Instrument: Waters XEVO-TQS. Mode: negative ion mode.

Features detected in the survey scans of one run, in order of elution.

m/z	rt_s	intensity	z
202.750	157	1.2e6	-
123.363	157	1.0e6	-
214.466	157	9.2e5	-
206.015	157	7.3e5	-
123.683	159	4.3e6	-
126.052	159	3.5e6	-
174.709	159	1.6e6	-
62.347	159	1.5e6	-
117.281	159	1.3e6	-
202.558	159	1.3e6	-
232.199	159	9.8e5	-
215.298	159	9.0e5	-
123.875	162	3.9e6	-
221.700	162	1.7e6	-
221.892	162	1.6e6	-
232.135	162	1.4e6	-
223.941	162	1.3e6	-
374.573	162	1.2e6	-
284.374	162	1.1e6	-
221.956	162	1.0e6	-
224.133	162	9.6e5	-
158.960	162	9.0e5	-
217.859	164	3.6e6	-
217.475	164	3.2e6	-
216.386	164	2.9e6	-
236.937	164	2.7e6	-
115.232	164	2.5e6	-
223.621	164	2.1e6	-
214.850	164	2.1e6	-
223.877	164	2.0e6	-
214.658	164	2.0e6	-
223.429	164	1.8e6	-
205.823	164	1.7e6	-
164.722	164	1.5e6	-
225.861	164	1.3e6	-
218.371	164	1.2e6	-
125.348	164	1.2e6	-
218.755	164	1.2e6	-
225.349	164	1.1e6	-
204.095	164	1.1e6	-
